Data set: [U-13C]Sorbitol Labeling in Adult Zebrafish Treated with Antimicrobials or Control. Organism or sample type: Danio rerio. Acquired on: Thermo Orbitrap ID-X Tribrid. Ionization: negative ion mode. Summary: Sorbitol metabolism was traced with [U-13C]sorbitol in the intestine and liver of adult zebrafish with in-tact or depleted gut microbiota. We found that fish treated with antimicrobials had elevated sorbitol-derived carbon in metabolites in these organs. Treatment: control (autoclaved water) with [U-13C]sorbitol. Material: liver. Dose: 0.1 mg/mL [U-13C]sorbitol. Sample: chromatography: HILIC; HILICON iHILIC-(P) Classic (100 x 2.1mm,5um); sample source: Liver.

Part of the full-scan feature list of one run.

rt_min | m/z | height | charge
5.86 | 92.928 | 3.3e3 | -
5.86 | 139.051 | 3.1e3 | -
5.87 | 99.008 | 3.4e3 | -
5.88 | 137.036 | 3.0e3 | -
5.88 | 156.005 | 2.8e3 | -
5.89 | 129.092 | 3.4e3 | -
5.90 | 78.919 | 8.2e4 | -
5.90 | 174.956 | 2.2e4 | -
5.90 | 114.936 | 1.2e4 | -
5.90 | 147.030 | 1.1e4 | -
5.90 | 156.001 | 6.9e3 | -
5.91 | 163.896 | 5.8e3 | -
5.91 | 151.043 | 5.3e3 | -
5.91 | 88.004 | 4.7e3 | -
5.91 | 102.056 | 4.4e3 | -
5.92 | 215.082 | 2.0e4 | 1
5.92 | 134.895 | 1.9e4 | -
5.92 | 165.894 | 5.8e3 | -
5.92 | 136.891 | 5.1e3 | -
5.92 | 272.943 | 4.4e3 | -
5.92 | 116.935 | 3.0e3 | -
5.92 | 194.905 | 3.0e3 | -
5.93 | 226.996 | 8.8e3 | -
5.93 | 256.236 | 4.2e3 | -
5.93 | 270.945 | 3.7e3 | -
5.94 | 80.917 | 9.0e4 | -
5.94 | 78.919 | 8.0e4 | -
5.96 | 114.936 | 1.3e4 | -
5.96 | 204.086 | 6.6e3 | -
5.96 | 176.817 | 4.0e3 | -
5.98 | 68.996 | 3.4e4 | -
5.98 | 119.947 | 1.3e4 | -
6.01 | 114.936 | 1.5e4 | -
6.01 | 140.919 | 3.7e3 | -
6.02 | 146.082 | 1.9e4 | -
6.02 | 142.917 | 4.7e3 | -
6.03 | 121.944 | 3.2e3 | -
6.03 | 146.969 | 3.1e3 | -
6.05 | 158.061 | 2.8e3 | -
6.07 | 120.038 | 2.8e4 | 1
6.07 | 151.043 | 4.3e3 | -
6.07 | 113.024 | 3.1e3 | -
6.13 | 106.041 | 4.0e3 | -
6.14 | 114.936 | 1.8e4 | -
6.14 | 114.059 | 3.1e3 | -
6.14 | 106.041 | 2.9e3 | -
6.15 | 120.038 | 2.2e4 | -
6.15 | 115.059 | 2.1e4 | 1
6.16 | 171.066 | 7.3e3 | -
6.16 | 196.059 | 5.0e3 | 1
6.17 | 121.031 | 1.7e4 | -
6.18 | 157.037 | 3.8e4 | -
6.18 | 173.424 | 2.9e3 | -
6.18 | 109.041 | 2.8e3 | -
6.20 | 121.031 | 1.5e4 | -
6.21 | 113.989 | 3.6e3 | -
6.23 | 167.851 | 5.7e3 | -
6.24 | 169.849 | 8.2e3 | -
6.26 | 120.038 | 2.6e4 | -
6.26 | 128.035 | 1.8e4 | 1
6.26 | 118.993 | 1.2e4 | -
6.27 | 173.424 | 2.8e3 | -
6.28 | 73.030 | 2.8e4 | -
6.30 | 282.085 | 4.3e4 | 1
6.30 | 125.900 | 2.7e4 | -
6.30 | 198.074 | 5.4e3 | -
6.30 | 101.061 | 3.5e3 | -
6.34 | 178.815 | 5.7e3 | -
6.35 | 143.071 | 3.2e3 | -
6.36 | 112.999 | 9.1e3 | -
6.36 | 102.056 | 3.1e3 | -
6.37 | 138.020 | 3.3e3 | -
6.38 | 87.009 | 3.6e3 | -
6.40 | 162.982 | 4.0e4 | -
6.40 | 120.038 | 2.7e4 | -
6.40 | 114.936 | 2.0e4 | -
6.40 | 191.107 | 2.9e3 | -
6.41 | 125.900 | 2.8e4 | -
6.41 | 143.991 | 4.0e3 | -
6.41 | 151.043 | 3.7e3 | -
6.42 | 222.070 | 4.0e3 | -
6.42 | 177.040 | 2.8e3 | -
6.43 | 221.067 | 7.2e4 | 1
6.43 | 134.028 | 3.8e3 | -
6.44 | 156.998 | 4.1e3 | -
6.44 | 127.001 | 3.5e3 | -
6.45 | 112.052 | 1.6e4 | -
6.45 | 147.946 | 8.3e3 | -
6.45 | 99.020 | 6.7e3 | -
6.46 | 116.929 | 3.3e3 | -
6.46 | 196.072 | 3.1e3 | -
6.47 | 115.040 | 6.2e3 | -
6.47 | 144.066 | 4.7e3 | -
6.48 | 202.079 | 6.7e3 | -
6.51 | 120.038 | 2.9e4 | 1
6.51 | 141.019 | 1.0e4 | -
6.51 | 146.046 | 3.7e3 | -
6.51 | 248.150 | 2.9e3 | -
6.52 | 114.936 | 2.1e4 | -
6.52 | 141.020 | 1.1e4 | -
6.53 | 189.040 | 9.4e3 | 1
6.54 | 125.900 | 3.0e4 | -
6.54 | 146.969 | 3.8e3 | -
6.54 | 87.004 | 3.7e3 | -
6.55 | 82.041 | 5.3e3 | -
6.56 | 157.123 | 2.8e4 | -
6.56 | 127.015 | 7.2e3 | -
6.56 | 151.043 | 3.7e3 | -
6.56 | 174.992 | 2.8e3 | -
6.57 | 120.038 | 2.8e4 | -
6.57 | 114.936 | 2.0e4 | -
6.58 | 149.944 | 4.9e3 | 1
6.59 | 116.035 | 3.5e3 | -
6.59 | 171.041 | 3.3e3 | -
6.59 | 101.061 | 2.9e3 | -
6.60 | 68.996 | 4.0e4 | -
6.60 | 125.900 | 2.9e4 | -
6.60 | 111.020 | 4.5e3 | -
6.60 | 99.006 | 3.3e3 | -
6.61 | 99.020 | 3.3e3 | -
6.61 | 223.020 | 2.9e3 | -
6.62 | 98.025 | 4.5e3 | -
6.63 | 125.900 | 3.0e4 | -
6.63 | 114.936 | 2.2e4 | -
6.63 | 88.040 | 9.4e3 | -
6.64 | 135.045 | 3.1e3 | -
6.66 | 142.020 | 1.9e4 | 1
6.66 | 128.010 | 3.4e3 | -
6.67 | 173.424 | 3.0e3 | -
6.68 | 156.991 | 1.7e4 | -
6.69 | 165.037 | 3.0e3 | -
6.70 | 147.030 | 6.2e3 | -
6.70 | 250.011 | 5.5e3 | -
6.71 | 136.863 | 2.8e3 | -
6.73 | 156.998 | 3.8e3 | -
6.73 | 79.957 | 3.0e3 | -
6.74 | 220.119 | 1.9e4 | -
6.74 | 247.037 | 3.6e3 | -
6.75 | 125.900 | 3.4e4 | -
6.76 | 146.082 | 9.6e3 | -
6.76 | 211.028 | 8.2e3 | 1
6.76 | 181.071 | 5.8e3 | -
6.77 | 94.981 | 4.0e4 | -
6.77 | 105.019 | 4.1e3 | -
6.78 | 222.135 | 5.7e4 | 1
6.78 | 137.035 | 4.7e3 | -
6.78 | 236.059 | 2.8e3 | -
6.79 | 138.023 | 6.2e4 | 1
6.79 | 116.934 | 7.6e3 | -
6.79 | 223.138 | 3.2e3 | -
6.80 | 171.102 | 3.4e3 | -
6.81 | 147.030 | 4.9e3 | -
6.81 | 151.043 | 3.7e3 | -
6.82 | 141.021 | 5.8e3 | -
6.82 | 111.020 | 3.1e3 | -
6.83 | 127.897 | 7.1e3 | -
6.83 | 137.035 | 3.8e3 | -
6.83 | 136.991 | 3.3e3 | -
6.84 | 221.067 | 8.8e4 | 1
6.84 | 105.019 | 4.6e3 | -
6.84 | 116.935 | 3.6e3 | -
6.84 | 78.919 | 2.9e3 | -
6.85 | 120.038 | 2.4e4 | -
6.87 | 217.003 | 4.5e4 | -
6.87 | 94.981 | 3.6e4 | -
6.88 | 114.936 | 2.2e4 | -
6.88 | 75.009 | 4.2e3 | -
6.88 | 101.061 | 3.4e3 | -
6.88 | 136.863 | 3.2e3 | -
6.89 | 156.998 | 3.6e3 | -
6.89 | 146.969 | 3.4e3 | -
6.89 | 252.073 | 3.0e3 | -
6.92 | 68.996 | 3.3e4 | -
6.92 | 83.025 | 1.7e4 | -
6.97 | 146.968 | 3.4e3 | -
6.98 | 87.045 | 3.0e4 | -
6.98 | 201.025 | 7.6e3 | -
6.98 | 146.969 | 3.2e3 | -
6.99 | 134.895 | 5.6e4 | -
6.99 | 136.863 | 4.2e3 | -
6.99 | 102.056 | 3.5e3 | -
6.99 | 94.925 | 3.5e3 | -
7.00 | 162.982 | 3.3e4 | -
7.00 | 119.947 | 2.5e4 | -
7.00 | 129.056 | 6.0e3 | -
7.00 | 156.998 | 3.5e3 | -
7.01 | 68.996 | 2.7e4 | -
7.01 | 156.991 | 1.5e4 | -
7.01 | 127.051 | 1.5e4 | 1
7.01 | 161.045 | 1.0e4 | -
7.01 | 121.944 | 6.0e3 | -
7.01 | 80.917 | 3.4e3 | -
7.02 | 103.004 | 8.2e3 | -
7.02 | 173.423 | 3.0e3 | -
7.03 | 96.970 | 2.9e4 | -
7.03 | 209.949 | 5.5e3 | -
7.04 | 134.865 | 6.0e3 | -
7.04 | 121.031 | 3.3e3 | -
7.06 | 120.039 | 1.1e4 | -
7.06 | 270.104 | 3.8e3 | -
7.08 | 217.035 | 6.1e3 | -
7.09 | 121.945 | 3.1e3 | -
7.11 | 123.902 | 9.9e4 | -
7.12 | 92.928 | 7.6e4 | -
7.12 | 215.037 | 1.4e4 | -
7.12 | 112.052 | 4.7e3 | -
7.12 | 272.991 | 3.5e3 | -
7.12 | 211.030 | 3.3e3 | -
7.12 | 215.023 | 3.2e3 | -
7.13 | 180.067 | 7.8e4 | 1
7.13 | 179.060 | 1.1e4 | -
7.13 | 162.049 | 6.7e3 | -
7.13 | 95.014 | 3.7e3 | -
7.13 | 152.883 | 3.4e3 | -
7.13 | 113.000 | 3.0e3 | -
7.13 | 113.026 | 2.9e3 | -
7.14 | 211.028 | 9.1e3 | -
7.14 | 174.958 | 5.1e3 | -
7.14 | 156.992 | 3.7e3 | -
7.15 | 102.056 | 9.2e4 | 1
7.15 | 180.060 | 6.4e4 | -
7.15 | 215.027 | 1.8e4 | -
7.15 | 87.045 | 7.4e3 | -
7.15 | 215.023 | 3.9e3 | -
7.15 | 141.013 | 3.0e3 | -
7.15 | 131.032 | 2.8e3 | -
7.17 | 102.056 | 9.2e4 | 1
7.17 | 92.928 | 7.8e4 | -
7.17 | 87.009 | 3.6e4 | -
7.17 | 240.080 | 1.5e4 | -
7.17 | 359.120 | 1.0e4 | 1
7.17 | 125.024 | 6.4e3 | -
7.17 | 181.060 | 6.3e3 | 1
7.17 | 283.266 | 4.3e3 | -
7.17 | 127.898 | 3.0e3 | -
7.18 | 94.925 | 4.2e4 | -
7.18 | 240.082 | 1.0e4 | -
7.18 | 162.984 | 5.6e3 | -
7.18 | 85.030 | 4.3e3 | -
7.18 | 181.070 | 3.9e3 | -
7.18 | 321.080 | 3.5e3 | -
7.19 | 117.020 | 4.7e3 | -
7.19 | 83.025 | 4.4e3 | -
7.19 | 181.062 | 3.4e3 | -
7.19 | 239.085 | 2.9e3 | -
7.19 | 162.050 | 2.8e3 | -
7.20 | 130.088 | 3.1e3 | -
7.20 | 173.423 | 3.0e3 | -
7.21 | 71.014 | 1.1e5 | 1
7.21 | 103.041 | 5.1e3 | -
7.21 | 116.973 | 4.0e3 | -
7.21 | 136.893 | 3.3e3 | -
7.22 | 179.051 | 5.8e3 | -
7.22 | 214.065 | 3.5e3 | -
7.24 | 136.863 | 3.3e3 | -
7.25 | 215.038 | 2.7e4 | -
7.25 | 180.068 | 4.9e3 | -
7.25 | 131.038 | 3.6e3 | -
7.25 | 243.057 | 3.0e3 | -
7.26 | 125.900 | 6.5e4 | -
7.27 | 120.039 | 8.2e3 | -
7.29 | 125.901 | 3.0e3 | -
7.29 | 201.027 | 2.9e3 | -
7.30 | 98.967 | 4.9e3 | -
7.31 | 157.125 | 3.6e3 | -
7.32 | 134.866 | 9.7e3 | -
7.33 | 88.041 | 6.1e4 | -
7.33 | 92.928 | 5.3e4 | -
7.33 | 240.082 | 5.5e3 | -
7.33 | 293.178 | 4.5e3 | -
7.34 | 136.863 | 4.7e3 | -
7.34 | 146.966 | 4.7e3 | -
7.34 | 138.023 | 4.1e3 | -
7.34 | 150.886 | 4.0e3 | -
7.36 | 136.892 | 1.7e4 | -
7.36 | 116.072 | 5.6e3 | -
7.37 | 71.014 | 4.7e4 | -
7.37 | 135.031 | 2.8e3 | -
7.38 | 174.958 | 7.3e3 | 1
7.38 | 175.072 | 3.1e3 | -
7.38 | 146.867 | 2.9e3 | -
7.39 | 173.424 | 3.2e3 | -
7.39 | 213.017 | 2.8e3 | -
7.40 | 215.027 | 1.2e4 | -
7.40 | 217.024 | 4.3e3 | -
7.40 | 170.833 | 3.1e3 | -
7.41 | 92.928 | 7.6e4 | -
7.41 | 71.014 | 5.0e4 | -
7.42 | 162.982 | 2.9e4 | -
7.44 | 169.834 | 3.8e3 | -
7.45 | 217.036 | 8.3e3 | -
7.46 | 243.012 | 3.2e3 | -
7.46 | 246.057 | 2.9e3 | -
7.47 | 228.993 | 5.4e3 | -
7.47 | 270.104 | 3.0e3 | -
7.49 | 147.030 | 6.7e3 | -
7.49 | 256.994 | 3.0e3 | -
7.50 | 186.088 | 7.0e3 | -
7.50 | 94.981 | 4.7e3 | -
7.50 | 179.052 | 3.4e3 | -
7.51 | 120.038 | 1.1e4 | -
7.51 | 217.035 | 9.0e3 | -
7.51 | 310.097 | 6.6e3 | -
7.51 | 99.009 | 2.9e3 | -
7.52 | 96.970 | 7.0e4 | -
7.52 | 226.996 | 1.9e4 | 1
7.52 | 197.808 | 1.6e4 | -
7.52 | 135.895 | 7.0e3 | -
7.52 | 195.812 | 6.0e3 | -
7.52 | 199.806 | 4.6e3 | -
7.53 | 136.892 | 2.6e4 | -
7.53 | 173.009 | 1.7e4 | -
7.53 | 136.863 | 4.3e3 | -
7.53 | 195.088 | 4.2e3 | -
7.53 | 153.868 | 3.5e3 | -
7.53 | 112.052 | 3.4e3 | -
7.54 | 199.805 | 6.2e3 | -
7.54 | 102.057 | 4.8e3 | -
7.54 | 144.870 | 3.3e3 | -
7.54 | 137.892 | 2.9e3 | -
7.55 | 162.839 | 6.3e3 | -
7.55 | 160.842 | 6.0e3 | -
7.55 | 157.125 | 4.8e3 | -
7.55 | 187.063 | 4.5e3 | -
7.55 | 283.266 | 3.7e3 | -
7.55 | 209.949 | 3.1e3 | -
7.56 | 98.967 | 1.1e4 | -
7.56 | 195.811 | 1.1e4 | -
7.56 | 217.036 | 8.7e3 | -
7.56 | 187.061 | 7.1e3 | -
7.56 | 130.957 | 3.6e3 | -
7.56 | 143.071 | 3.2e3 | -
7.57 | 215.027 | 1.3e4 | -
7.57 | 179.051 | 5.8e3 | -
7.58 | 215.023 | 4.2e3 | -
7.59 | 135.030 | 1.9e4 | -
7.59 | 116.972 | 7.0e3 | -
7.59 | 217.024 | 4.7e3 | -
7.59 | 88.041 | 4.1e3 | -
7.59 | 310.099 | 3.8e3 | -
7.59 | 215.045 | 3.6e3 | -
7.60 | 173.093 | 3.5e3 | -
7.60 | 219.036 | 3.0e3 | -
7.60 | 219.080 | 2.8e3 | -
7.60 | 128.036 | 2.8e3 | -
7.61 | 125.900 | 2.9e4 | -
7.61 | 179.060 | 1.4e4 | -
7.62 | 240.081 | 1.6e4 | 1
7.62 | 179.061 | 1.4e4 | -
7.62 | 114.937 | 7.2e3 | -
7.62 | 120.039 | 6.2e3 | -
7.62 | 95.014 | 5.6e3 | -
7.62 | 102.028 | 4.1e3 | -
7.63 | 114.028 | 4.0e3 | -
7.63 | 132.869 | 3.7e3 | -
7.64 | 215.039 | 1.9e4 | -
7.64 | 218.035 | 1.1e4 | -
7.65 | 217.036 | 8.1e3 | -
7.65 | 359.120 | 6.5e3 | -
7.65 | 142.021 | 2.8e3 | -
7.66 | 87.009 | 5.4e4 | -
7.66 | 149.046 | 2.0e4 | 1
7.66 | 85.030 | 1.1e4 | -
7.66 | 125.024 | 7.4e3 | -
7.66 | 219.034 | 4.2e3 | -
7.66 | 95.014 | 3.2e3 | -
7.66 | 141.014 | 3.0e3 | -
7.67 | 83.014 | 3.5e3 | -
7.67 | 192.958 | 2.8e3 | -
7.68 | 240.082 | 1.1e4 | -
7.68 | 116.973 | 3.1e3 | -
7.68 | 241.081 | 2.8e3 | -
7.69 | 179.061 | 1.2e4 | -
7.69 | 162.050 | 6.0e3 | -
7.70 | 169.835 | 3.4e3 | -
7.71 | 174.957 | 2.0e4 | -
7.71 | 215.041 | 1.4e4 | -
7.71 | 255.235 | 1.2e4 | -
7.71 | 215.043 | 6.2e3 | -
7.71 | 144.039 | 3.2e3 | -
7.72 | 167.836 | 5.0e3 | -
7.73 | 217.038 | 6.0e3 | -
7.73 | 116.072 | 5.6e3 | -
7.73 | 171.832 | 2.8e3 | -
7.74 | 71.014 | 9.0e4 | -
7.75 | 85.030 | 3.8e3 | -
7.76 | 152.883 | 3.2e3 | -
7.76 | 256.994 | 3.0e3 | -
7.77 | 174.957 | 2.7e4 | -
7.77 | 179.061 | 6.8e3 | -
7.77 | 283.266 | 4.8e3 | -
7.77 | 243.055 | 3.3e3 | 1
7.77 | 150.886 | 3.1e3 | -
7.78 | 209.949 | 5.0e3 | -
7.78 | 96.922 | 3.1e3 | -
7.78 | 227.201 | 3.0e3 | -
7.78 | 209.950 | 2.9e3 | -
7.79 | 87.003 | 3.5e3 | -
7.80 | 125.900 | 5.0e4 | 1
7.80 | 118.993 | 1.1e4 | -
